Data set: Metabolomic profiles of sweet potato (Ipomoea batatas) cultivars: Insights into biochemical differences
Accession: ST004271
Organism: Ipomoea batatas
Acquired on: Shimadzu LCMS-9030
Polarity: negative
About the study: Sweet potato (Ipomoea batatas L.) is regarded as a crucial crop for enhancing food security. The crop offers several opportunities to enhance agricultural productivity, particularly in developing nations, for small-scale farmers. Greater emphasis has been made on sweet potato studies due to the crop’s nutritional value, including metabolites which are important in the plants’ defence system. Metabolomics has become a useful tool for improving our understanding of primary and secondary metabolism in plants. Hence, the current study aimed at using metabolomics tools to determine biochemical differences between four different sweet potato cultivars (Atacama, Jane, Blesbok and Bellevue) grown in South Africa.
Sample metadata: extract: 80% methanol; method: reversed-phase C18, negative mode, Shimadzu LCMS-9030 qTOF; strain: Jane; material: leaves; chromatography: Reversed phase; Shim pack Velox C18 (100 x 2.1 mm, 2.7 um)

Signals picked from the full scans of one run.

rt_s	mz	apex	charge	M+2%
466	548.4421	1.9e3	-	-
466	483.3798	1.7e3	-	-
466	449.4570	1.2e3	-	-
467	547.4234	2.1e3	2	-
467	422.3506	2.0e3	-	-
467	445.0838	1.4e3	-	-
467	445.6528	1.2e3	-	-
467	449.7573	1.1e3	-	-
467	996.5691	1.8e3	-	-
467	446.1166	1.2e3	-	-
467	421.4556	2.1e3	-	-
467	421.3354	1.6e3	-	-
467	932.5371	1.1e3	-	-
467	602.1872	1.1e3	-	-
467	448.4127	4.3e3	-	-
467	449.1193	3.6e3	-	-
467	448.8564	3.1e3	-	-
467	449.9730	1.4e3	-	-
468	447.0979	2.2e3	-	-
468	422.3446	1.4e3	-	-
468	421.4447	1.1e3	-	-
468	481.3770	1.1e3	-	-
468	450.5182	1.1e3	-	-
468	445.5116	1.1e3	-	-
468	547.7033	1.1e3	-	-
468	448.5905	3.8e3	2	-
468	449.1427	2.3e3	-	-
468	447.1285	3.0e3	-	-
468	448.4432	2.1e3	-	-
468	449.3942	1.6e3	-	-
468	445.1938	1.4e3	-	-
468	450.0353	1.6e3	2	-
468	445.6736	1.3e3	-	-
468	445.8496	1.1e3	-	-
468	445.1667	1.1e3	-	-
469	449.1657	2.6e3	-	-
469	449.0217	2.4e3	-	-
469	587.1708	1.7e3	-	-
469	985.4830	1.6e3	-	-
469	548.4266	1.5e3	-	-
469	567.2114	1.3e3	-	-
469	449.5990	3.0e3	-	-
469	280.2366	3.0e3	-	-
469	979.4410	1.5e3	1	-
469	376.1306	1.3e3	-	-
469	548.8860	1.2e3	-	-
469	421.8049	1.1e3	-	-
469	546.1781	2.6e3	-	-
469	594.3970	1.1e3	-	-
469	615.1665	1.9e3	-	-
469	898.5228	1.9e3	-	-
469	421.8823	1.9e3	-	-
469	421.9886	1.3e3	3	-
469	374.1328	2.8e3	1	-
469	355.1590	2.3e3	1	-
469	548.4124	1.5e3	-	-
469	421.7836	1.4e3	-	-
469	422.0683	1.3e3	-	-
469	421.5666	1.1e3	-	-
470	448.9618	2.2e3	-	-
470	978.4357	2.0e3	-	-
470	564.1694	1.3e3	-	-
470	445.5041	1.3e3	-	-
470	448.5132	4.0e3	-	-
470	445.1520	1.5e3	-	-
470	445.0581	1.2e3	-	-
470	894.4984	1.1e3	-	-
470	421.8746	1.1e3	-	-
470	550.1825	2.7e3	1	-
470	445.6368	1.8e3	-	-
470	541.1393	1.1e3	-	-
470	446.9742	1.1e3	-	-
470	446.2036	1.0e3	-	-
470	568.1506	4.2e3	1	-
470	448.8226	3.4e3	-	-
470	919.5011	3.4e3	-	-
470	448.8871	2.7e3	-	-
470	449.6903	2.0e3	-	-
470	563.1727	1.7e3	-	-
470	653.3028	1.6e3	-	-
470	449.4883	1.2e3	-	-
470	444.3510	1.2e3	-	-
470	610.0922	1.1e3	-	-
471	450.0046	1.2e3	-	-
471	450.1710	1.2e3	2	-
471	421.7592	1.2e3	-	-
471	450.6168	1.1e3	-	-
471	445.7545	1.7e3	-	-
471	450.1030	1.6e3	1	-
471	421.5009	1.5e3	-	-
471	421.9936	1.1e3	-	-
471	448.7170	4.2e3	3	-
471	447.9434	4.1e3	-	-
471	448.9911	2.9e3	-	-
471	531.1780	1.8e3	-	-
471	991.4070	1.5e3	1	-
471	449.7783	1.4e3	-	-
471	449.8308	1.3e3	-	-
471	547.4240	1.2e3	-	-
471	445.5691	1.2e3	-	-
